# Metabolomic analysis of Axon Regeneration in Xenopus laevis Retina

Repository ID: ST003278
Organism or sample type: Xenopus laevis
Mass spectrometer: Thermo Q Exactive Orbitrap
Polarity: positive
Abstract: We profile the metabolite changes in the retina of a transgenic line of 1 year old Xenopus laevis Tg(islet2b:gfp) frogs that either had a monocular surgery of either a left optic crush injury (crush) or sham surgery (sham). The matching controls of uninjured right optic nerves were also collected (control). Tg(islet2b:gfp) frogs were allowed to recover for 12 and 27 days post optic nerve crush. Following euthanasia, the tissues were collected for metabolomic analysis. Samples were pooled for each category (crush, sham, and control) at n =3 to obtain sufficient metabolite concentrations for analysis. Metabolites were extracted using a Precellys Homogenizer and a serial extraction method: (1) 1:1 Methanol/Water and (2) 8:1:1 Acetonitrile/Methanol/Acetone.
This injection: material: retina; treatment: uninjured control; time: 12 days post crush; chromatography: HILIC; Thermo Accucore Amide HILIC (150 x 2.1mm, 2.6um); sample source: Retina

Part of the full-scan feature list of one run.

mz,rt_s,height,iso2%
127.1230,95,3.4e5,-
368.4242,95,3.4e5,-
258.2785,95,3.4e5,-
416.2269,95,3.1e5,-
197.1282,95,3.0e5,-
306.3058,95,3.0e5,-
130.1590,95,2.9e5,-
434.2659,95,2.9e5,-
114.1278,95,2.7e5,-
330.3147,95,2.7e5,-
206.1020,95,2.7e5,-
296.2427,95,2.6e5,-
322.1343,95,2.6e5,-
400.3049,95,2.6e5,-
399.2497,95,2.6e5,-
153.1384,95,2.5e5,-
158.1537,95,2.4e5,-
195.1489,95,2.4e5,-
675.3257,95,2.4e5,-
302.2836,95,2.4e5,-
350.1858,95,2.4e5,-
252.1437,95,2.4e5,-
224.1852,95,2.3e5,-
414.3357,95,2.3e5,-
90.9771,95,2.3e5,-
301.2155,95,2.2e5,-
193.1810,95,2.2e5,-
159.1126,95,2.2e5,-
221.0739,95,2.1e5,-
295.0877,95,2.1e5,-
231.1269,95,2.1e5,-
350.3258,95,2.0e5,-
319.2819,95,2.0e5,-
394.2120,95,2.0e5,-
336.3100,95,1.9e5,-
172.1694,95,1.9e5,-
334.2863,95,1.8e5,-
228.2318,95,1.8e5,-
405.2601,95,1.8e5,-
210.1332,95,1.7e5,-
186.1850,95,1.7e5,-
190.1071,95,1.7e5,-
230.2474,95,1.7e5,-
270.1905,95,1.7e5,-
280.1903,95,1.7e5,-
272.2941,95,1.6e5,-
272.2578,95,1.5e5,-
444.3076,95,1.5e5,-
317.0485,95,1.5e5,-
452.3937,95,1.5e5,-
506.3235,95,1.5e5,-
276.2683,95,1.5e5,-
439.2213,95,1.5e5,-
349.1825,99,1.5e6,-
167.1541,99,1.5e6,-
233.2008,99,1.5e6,-
212.1489,99,1.5e6,-
352.1817,99,1.5e6,-
125.1074,99,1.3e6,-
220.0900,99,1.2e6,-
346.3097,99,1.2e6,-
460.2684,99,1.2e6,-
337.1457,99,1.1e6,-
228.2683,99,1.0e6,-
240.1801,99,9.9e5,-
393.2852,99,9.8e5,-
239.1485,99,9.7e5,-
393.2086,99,9.6e5,-
273.1667,99,9.3e5,-
141.1384,99,8.6e5,-
365.1566,99,8.3e5,-
421.3164,99,8.2e5,-
314.3047,99,7.9e5,-
95.0608,99,7.7e5,-
123.0554,99,7.7e5,-
444.3309,99,7.5e5,-
118.0864,99,7.5e5,-
277.1044,99,7.3e5,-
81.0453,99,7.2e5,-
268.2113,99,7.1e5,-
342.1012,99,7.0e5,-
132.1019,99,7.0e5,-
285.2895,99,6.8e5,-
118.1228,99,6.8e5,-
326.3775,99,6.7e5,-
318.2786,99,6.6e5,-
179.0635,99,6.4e5,-
409.1826,99,6.3e5,-
312.2890,99,6.3e5,-
478.2921,99,6.3e5,43
321.1304,99,6.3e5,-
144.9820,99,5.9e5,-
208.1177,99,5.8e5,-
296.2942,99,5.8e5,-
271.2739,99,5.8e5,-
432.2372,99,5.7e5,-
493.3126,99,5.7e5,-
173.1072,99,5.6e5,-
438.3781,99,5.5e5,-
270.2787,99,5.5e5,-
251.1849,99,5.4e5,-
182.1901,99,5.4e5,-
348.3253,99,5.3e5,39
123.0791,99,5.2e5,-
207.0749,99,5.2e5,-
100.1124,99,5.0e5,-
331.2084,99,5.0e5,-
299.3052,99,4.9e5,-
87.0922,99,4.9e5,-
119.1180,99,4.8e5,-
453.2087,99,4.8e5,-
366.2915,99,4.7e5,-
301.0747,99,4.7e5,-
69.0454,99,4.7e5,-
468.4402,99,4.7e5,-
342.3360,99,4.5e5,-
132.0031,99,4.4e5,-
160.1330,99,4.3e5,-
611.3737,99,4.2e5,-
527.2737,99,4.2e5,27
338.2602,99,4.1e5,-
597.3388,99,4.1e5,-
557.1783,99,4.0e5,-
277.0772,99,3.8e5,-
553.3126,99,3.8e5,-
173.0782,99,3.8e5,-
631.3000,99,3.8e5,-
285.3275,99,3.7e5,-
495.0896,99,3.7e5,-
155.1443,99,3.6e5,-
258.2786,99,3.6e5,-
127.1230,99,3.6e5,-
308.2425,99,3.6e5,-
443.3335,99,3.6e5,-
537.3386,99,3.6e5,-
116.1071,99,3.5e5,-
400.3050,99,3.5e5,-
368.4243,99,3.4e5,-
587.2736,99,3.4e5,-
481.2609,99,3.4e5,-
489.3605,99,3.3e5,-
497.2347,99,3.3e5,-
233.0782,99,3.3e5,-
449.2864,99,3.2e5,-
203.1752,99,3.2e5,-
111.0919,99,3.2e5,-
405.0524,99,3.1e5,-
374.3409,99,3.1e5,-
91.0545,99,3.0e5,-
675.3258,99,3.0e5,-
190.0860,99,2.9e5,-
396.3313,99,2.9e5,-
380.3362,99,2.9e5,-
487.3596,99,2.8e5,-
473.3439,99,2.8e5,-
665.4650,99,2.8e5,-
434.2659,99,2.8e5,-
483.2475,99,2.8e5,-
399.2498,99,2.8e5,-
641.3650,99,2.7e5,-
312.3620,99,2.7e5,-
270.3149,99,2.7e5,-
302.2838,99,2.7e5,-
215.1251,99,2.7e5,-
571.2998,99,2.7e5,-
130.1590,99,2.7e5,-
224.1852,99,2.6e5,-
295.0878,99,2.6e5,-
543.2477,99,2.6e5,-
148.0966,99,2.6e5,-
581.3649,99,2.6e5,-
414.3358,99,2.6e5,-
462.2411,99,2.5e5,-
197.1282,99,2.5e5,-
296.2427,99,2.5e5,-
685.3911,99,2.5e5,-
202.1799,99,2.5e5,-
366.3207,99,2.5e5,-
158.1538,99,2.5e5,-
509.2867,99,2.4e5,-
511.0846,99,2.4e5,-
71.0821,99,2.4e5,-
153.1384,99,2.3e5,-
121.9745,99,2.3e5,-
391.1926,99,2.3e5,-
129.1386,99,2.3e5,-
399.3073,99,2.3e5,-
472.3622,99,2.2e5,-
615.3260,99,2.2e5,-
405.2604,99,2.2e5,-
283.1747,99,2.2e5,-
326.2529,99,2.2e5,-
330.3149,99,2.1e5,-
272.2942,99,2.1e5,-
195.1490,99,2.1e5,-
228.2319,99,2.0e5,-
459.3284,99,2.0e5,-
252.1437,99,1.9e5,-
398.2408,99,1.9e5,-
301.2157,99,1.9e5,-
